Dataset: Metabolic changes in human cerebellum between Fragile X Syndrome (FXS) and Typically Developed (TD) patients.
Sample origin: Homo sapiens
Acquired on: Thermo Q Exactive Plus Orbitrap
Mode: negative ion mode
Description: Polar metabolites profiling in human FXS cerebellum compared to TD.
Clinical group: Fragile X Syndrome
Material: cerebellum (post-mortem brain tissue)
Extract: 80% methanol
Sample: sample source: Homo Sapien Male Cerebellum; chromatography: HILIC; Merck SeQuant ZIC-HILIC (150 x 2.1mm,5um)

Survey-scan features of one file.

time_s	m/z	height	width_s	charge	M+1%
182	129.018	2.0e4	9	-	-
182	255.246	1.7e4	7	-	-
184	131.035	7.9e4	4	-	-
184	213.089	4.5e4	7	-	-
184	97.028	3.2e4	18	-	-
184	200.093	3.1e4	6	-	-
184	210.078	2.9e4	7	-	-
184	212.094	2.9e4	6	-	-
184	133.040	2.6e4	7	-	-
184	153.991	2.5e4	18	-	-
184	207.138	1.9e4	12	-	-
184	156.066	1.9e4	31	-	-
184	126.055	1.8e4	9	-	-
184	127.014	1.6e4	10	-	-
185	108.019	2.8e4	7	-	-
187	114.933	1.3e5	19	-	-
187	255.246	1.8e4	6	-	-
188	155.070	2.3e4	31	-	-
188	152.071	2.0e4	29	-	-
188	164.954	1.7e4	7	-	-
190	113.023	2.1e4	57	-	-
190	170.118	1.7e4	6	-	-
191	156.920	2.3e4	16	-	-
191	199.097	2.1e4	51	-	-
193	123.055	1.5e5	7	-	-
193	101.059	1.5e5	130	-	-
193	173.046	5.4e4	7	-	-
193	123.019	4.4e4	7	-	-
193	188.092	3.0e4	28	-	-
193	174.066	2.8e4	6	-	-
193	127.050	2.8e4	13	-	-
193	85.998	2.2e4	23	-	-
193	224.094	2.0e4	10	-	-
193	230.068	1.8e4	6	-	-
193	226.073	1.6e4	9	-	-
194	90.008	1.6e5	79	-	-
194	120.056	1.6e5	7	-	-
194	186.078	1.5e5	6	-	-
194	105.045	1.5e5	6	-	-
194	130.040	1.4e5	7	-	-
194	163.062	1.4e5	6	-	-
194	147.067	1.3e5	6	-	-
194	124.050	1.3e5	6	-	-
194	118.040	1.3e5	6	-	-
194	122.035	1.3e5	6	-	-
194	121.051	1.3e5	6	-	-
194	159.067	1.2e5	6	-	-
194	133.051	1.2e5	6	-	-
194	198.078	1.1e5	6	-	-
194	162.066	1.1e5	6	-	-
194	175.062	1.0e5	6	-	-
194	138.066	9.8e4	6	-	-
194	99.019	9.6e4	7	-	-
194	114.018	9.2e4	7	-	-
194	189.077	9.1e4	6	-	-
194	110.035	8.8e4	6	-	-
194	172.062	8.2e4	6	-	-
194	202.073	8.0e4	6	-	-
194	149.046	7.9e4	6	-	-
194	146.071	7.7e4	6	-	-
194	177.077	7.6e4	6	-	-
194	144.056	7.6e4	6	-	-
194	111.055	7.5e4	7	-	-
194	173.082	7.5e4	9	-	-
194	93.008	6.9e4	6	-	-
194	213.089	6.9e4	4	-	-
194	216.089	6.8e4	6	-	-
194	125.035	6.3e4	7	-	-
194	187.062	6.0e4	6	-	-
194	184.062	5.9e4	6	-	-
194	146.035	5.8e4	4	-	-
194	225.089	5.8e4	4	-	-
194	201.077	5.7e4	4	-	-
194	191.057	5.7e4	10	-	-
194	100.039	5.5e4	29	-	-
194	134.071	5.3e4	6	-	-
194	165.077	5.2e4	6	-	-
194	97.039	5.1e4	7	-	-
194	152.046	4.9e4	6	-	-
194	108.055	4.9e4	4	-	-
194	108.019	4.9e4	6	-	-
194	161.046	4.8e4	6	-	-
194	161.082	4.7e4	4	-	-
194	164.046	4.7e4	6	-	-
194	166.061	4.5e4	9	-	-
194	160.051	4.5e4	6	-	-
194	212.094	4.0e4	6	-	-
194	139.050	3.9e4	4	-	-
194	96.055	3.8e4	9	-	-
194	113.034	3.6e4	6	-	-
194	228.089	3.5e4	4	-	-
194	237.090	3.2e4	7	-	-
194	151.050	3.2e4	19	-	-
194	242.104	2.9e4	4	-	-
194	122.032	2.9e4	26	-	-
194	169.086	2.9e4	73	-	-
194	229.084	2.7e4	4	-	-
194	156.056	2.6e4	4	-	-
194	230.104	2.5e4	4	-	-
194	193.072	2.5e4	6	-	-
194	227.104	2.5e4	3	-	-
194	138.019	2.4e4	29	-	-
194	255.219	2.1e4	133	-	-
194	186.114	2.1e4	48	-	-
194	241.084	1.9e4	4	-	-
194	153.991	1.8e4	12	-	-
194	116.034	1.8e4	18	-	-
194	142.050	1.8e4	6	-	-
194	189.131	1.7e4	15	-	-
194	238.085	1.6e4	3	-	-
196	117.054	5.7e4	23	-	-
196	918.985	2.7e4	18	-	-
197	101.980	2.0e4	6	-	-
197	167.053	1.8e4	12	-	-
199	183.102	1.9e4	54	-	-
199	135.986	1.7e4	16	-	-
200	172.141	2.8e4	53	-	-
200	200.173	2.6e4	10	-	-
200	255.222	1.6e4	31	-	-
201	133.065	2.3e4	10	-	-
201	197.154	1.9e4	9	-	-
201	228.931	1.8e4	4	-	-
203	134.046	2.7e4	9	-	-
206	91.029	1.2e5	19	-	-
206	131.035	8.9e4	9	-	-
206	225.089	2.9e4	12	-	-
206	139.006	2.6e4	48	-	-
206	184.062	2.6e4	9	-	-
206	201.077	2.5e4	25	-	-
206	119.024	2.5e4	10	-	-
206	212.094	2.5e4	4	-	-
206	228.089	2.2e4	21	-	-
206	146.060	2.1e4	41	-	-
206	188.939	2.0e4	10	-	-
206	918.984	1.7e4	6	-	-
207	170.081	2.4e4	34	-	-
207	116.923	2.1e4	6	-	-
209	75.007	1.2e5	12	-	-
209	424.177	1.7e4	120	-	-
212	186.114	2.3e4	18	-	-
212	190.848	2.2e4	13	-	-
212	150.001	1.8e4	6	-	-
213	129.055	1.1e5	224	-	-
213	139.075	4.2e4	10	-	-
213	168.998	2.7e4	18	-	-
213	108.019	2.6e4	9	-	-
213	152.071	2.2e4	7	-	-
213	96.055	2.0e4	6	-	-
213	708.684	2.0e4	16	-	-
213	272.019	1.9e4	12	-	-
213	210.078	1.8e4	6	-	-
213	255.246	1.6e4	10	-	-
215	108.055	1.6e4	13	-	-
215	377.142	1.6e4	149	-	-
216	93.016	1.9e4	19	-	-
218	213.143	2.3e4	53	-	-
218	111.044	2.0e4	44	-	-
218	260.849	1.7e4	9	-	-
219	207.138	2.8e4	92	-	-
219	255.246	1.7e4	9	-	-
221	137.035	1.1e5	25	-	-
221	172.105	2.3e4	23	-	-
221	155.070	2.2e4	9	-	-
221	116.932	2.1e4	7	-	-
221	93.044	2.0e4	7	-	-
221	141.055	1.7e4	21	-	-
221	151.075	1.6e4	9	-	-
222	199.097	2.2e4	6	-	-
222	82.960	2.2e4	15	-	-
222	113.023	2.0e4	32	-	-
222	156.066	1.7e4	12	-	-
222	918.483	1.7e4	6	-	-
223	218.969	4.3e4	22	-	-
223	131.035	3.3e4	6	-	-
223	95.979	2.4e4	51	-	-
223	138.019	2.4e4	38	-	-
223	166.913	2.3e4	41	-	-
223	251.032	2.1e4	101	-	-
223	233.917	2.0e4	9	-	-
223	127.039	1.7e4	18	-	-
225	177.091	2.1e4	7	-	-
225	93.000	2.0e4	21	-	-
225	183.102	1.8e4	9	-	-
225	167.053	1.6e4	21	-	-
226	145.051	1.6e5	7	-	-
226	200.173	2.2e4	21	-	-
226	99.044	2.0e4	37	-	-
226	151.039	1.9e4	40	-	-
226	240.089	1.8e4	7	-	-
228	177.022	1.9e4	15	-	-
228	197.154	1.7e4	6	-	-
228	305.972	1.7e4	114	-	-
229	150.066	1.6e5	6	-	-
229	130.040	1.6e5	7	-	-
229	186.078	1.6e5	7	-	-
229	105.045	1.5e5	7	-	-
229	118.040	1.5e5	7	-	-
229	175.062	1.4e5	6	-	-
229	133.051	1.4e5	6	-	-
229	121.051	1.3e5	7	-	-
